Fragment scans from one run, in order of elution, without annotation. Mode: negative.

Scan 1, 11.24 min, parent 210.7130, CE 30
{"mz": 55.0413, "i": 100} | {"mz": 78.0960, "i": 97} | {"mz": 152.8523, "i": 88} | {"mz": 53.0170, "i": 83} | {"mz": 159.1002, "i": 76}

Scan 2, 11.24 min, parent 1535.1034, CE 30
{"mz": 253.2170, "i": 100} | {"mz": 281.2485, "i": 62} | {"mz": 255.2325, "i": 31} | {"mz": 254.2208, "i": 20} | {"mz": 215.0471, "i": 20} | {"mz": 256.2359, "i": 12} | {"mz": 282.2529, "i": 12} | {"mz": 349.5198, "i": 6} | {"mz": 215.0362, "i": 5} | {"mz": 283.5907, "i": 5} | {"mz": 233.1644, "i": 5} | {"mz": 196.4173, "i": 5} | {"mz": 620.1550, "i": 5} | {"mz": 186.8171, "i": 5}

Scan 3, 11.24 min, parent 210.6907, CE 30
{"mz": 62.0614, "i": 100} | {"mz": 91.0382, "i": 68} | {"mz": 72.0281, "i": 60} | {"mz": 86.9111, "i": 60} | {"mz": 190.1380, "i": 59}

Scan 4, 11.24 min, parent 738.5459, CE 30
{"mz": 303.2327, "i": 100} | {"mz": 255.2326, "i": 69} | {"mz": 259.2430, "i": 13} | {"mz": 140.0108, "i": 8} | {"mz": 196.0376, "i": 6} | {"mz": 452.2776, "i": 4} | {"mz": 205.1958, "i": 3} | {"mz": 302.8300, "i": 2} | {"mz": 78.9579, "i": 2} | {"mz": 59.0127, "i": 1}

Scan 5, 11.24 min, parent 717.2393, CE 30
{"mz": 253.2171, "i": 100} | {"mz": 254.2204, "i": 65} | {"mz": 255.2328, "i": 64} | {"mz": 256.2360, "i": 37} | {"mz": 302.8349, "i": 18} | {"mz": 168.0423, "i": 5} | {"mz": 224.0686, "i": 4} | {"mz": 282.2521, "i": 3} | {"mz": 232.1455, "i": 3} | {"mz": 699.3011, "i": 3} | {"mz": 596.9897, "i": 3} | {"mz": 614.2945, "i": 2} | {"mz": 269.1222, "i": 2} | {"mz": 64.9394, "i": 2} | {"mz": 220.8110, "i": 2} | {"mz": 87.9335, "i": 2}

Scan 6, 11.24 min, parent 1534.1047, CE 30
{"mz": 253.2170, "i": 100} | {"mz": 281.2484, "i": 55} | {"mz": 302.8311, "i": 33} | {"mz": 255.2328, "i": 31} | {"mz": 717.2379, "i": 9} | {"mz": 717.1622, "i": 7} | {"mz": 742.5391, "i": 7} | {"mz": 478.2935, "i": 5} | {"mz": 701.0683, "i": 5} | {"mz": 328.9024, "i": 5} | {"mz": 716.5200, "i": 5} | {"mz": 736.5980, "i": 4} | {"mz": 440.5027, "i": 4} | {"mz": 951.4064, "i": 4} | {"mz": 1071.1671, "i": 4} | {"mz": 594.6816, "i": 4} | {"mz": 542.5049, "i": 4} | {"mz": 160.3608, "i": 4} | {"mz": 226.3615, "i": 4} | {"mz": 127.2798, "i": 4} | {"mz": 127.5627, "i": 4} | {"mz": 158.9231, "i": 4}

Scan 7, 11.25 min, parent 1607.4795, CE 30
{"mz": 211.2719, "i": 100} | {"mz": 302.8383, "i": 16} | {"mz": 211.2606, "i": 13} | {"mz": 152.6251, "i": 13} | {"mz": 1179.9838, "i": 13} | {"mz": 302.8215, "i": 12} | {"mz": 701.4486, "i": 12} | {"mz": 726.1467, "i": 12} | {"mz": 156.3478, "i": 12} | {"mz": 303.2332, "i": 12} | {"mz": 192.4627, "i": 12} | {"mz": 533.2551, "i": 11} | {"mz": 504.4487, "i": 11} | {"mz": 282.2087, "i": 11} | {"mz": 580.4670, "i": 10} | {"mz": 149.9679, "i": 10} | {"mz": 190.2784, "i": 10} | {"mz": 185.3833, "i": 10} | {"mz": 156.3291, "i": 10} | {"mz": 203.3943, "i": 9} | {"mz": 152.2312, "i": 8}

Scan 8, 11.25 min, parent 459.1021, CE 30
{"mz": 302.8345, "i": 100} | {"mz": 140.1830, "i": 31} | {"mz": 62.0669, "i": 30} | {"mz": 157.8490, "i": 29} | {"mz": 292.2507, "i": 28} | {"mz": 404.3969, "i": 25} | {"mz": 82.1074, "i": 25} | {"mz": 443.2736, "i": 25} | {"mz": 205.7744, "i": 24} | {"mz": 444.9016, "i": 23}

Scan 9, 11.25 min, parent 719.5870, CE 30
{"mz": 302.8379, "i": 100} | {"mz": 62.0573, "i": 42} | {"mz": 253.2177, "i": 41} | {"mz": 254.2196, "i": 37} | {"mz": 364.8969, "i": 33} | {"mz": 293.0048, "i": 29} | {"mz": 356.2912, "i": 29}

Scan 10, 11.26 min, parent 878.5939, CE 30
{"mz": 302.8217, "i": 100} | {"mz": 281.2488, "i": 52} | {"mz": 302.8429, "i": 44} | {"mz": 718.6841, "i": 39} | {"mz": 329.2492, "i": 31} | {"mz": 738.7554, "i": 20} | {"mz": 406.1592, "i": 19} | {"mz": 492.0057, "i": 18} | {"mz": 130.0502, "i": 16} | {"mz": 541.8204, "i": 16} | {"mz": 193.8895, "i": 16} | {"mz": 377.1826, "i": 16} | {"mz": 231.2471, "i": 15}

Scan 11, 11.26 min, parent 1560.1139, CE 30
{"mz": 281.2488, "i": 100} | {"mz": 253.2170, "i": 79} | {"mz": 302.8326, "i": 40} | {"mz": 303.2329, "i": 18} | {"mz": 702.5374, "i": 17} | {"mz": 256.2355, "i": 16} | {"mz": 255.2327, "i": 14} | {"mz": 978.3425, "i": 14} | {"mz": 438.9066, "i": 13} | {"mz": 1462.8558, "i": 12} | {"mz": 284.3614, "i": 12} | {"mz": 144.0014, "i": 11} | {"mz": 545.6863, "i": 11} | {"mz": 929.4091, "i": 11} | {"mz": 336.6417, "i": 10} | {"mz": 482.1802, "i": 10} | {"mz": 225.9016, "i": 10} | {"mz": 243.6396, "i": 9} | {"mz": 162.9044, "i": 9} | {"mz": 211.4245, "i": 9} | {"mz": 129.7421, "i": 9} | {"mz": 115.4972, "i": 9}

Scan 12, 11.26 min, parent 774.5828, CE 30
{"mz": 302.8353, "i": 100} | {"mz": 703.0816, "i": 33} | {"mz": 149.9879, "i": 26} | {"mz": 380.2426, "i": 26} | {"mz": 641.1619, "i": 23} | {"mz": 461.1322, "i": 22} | {"mz": 254.8574, "i": 22} | {"mz": 73.0146, "i": 22} | {"mz": 108.0805, "i": 22} | {"mz": 270.8866, "i": 21}

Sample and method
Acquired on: Thermo Q Exactive HF-X Orbitrap
Run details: method: data-dependent MS2, negative mode; run type: pooled QC; material: Hep3B Cells; chromatography: Reversed phase; Thermo Accucore C30 (150 x 2.1mm,2.6um)
Title: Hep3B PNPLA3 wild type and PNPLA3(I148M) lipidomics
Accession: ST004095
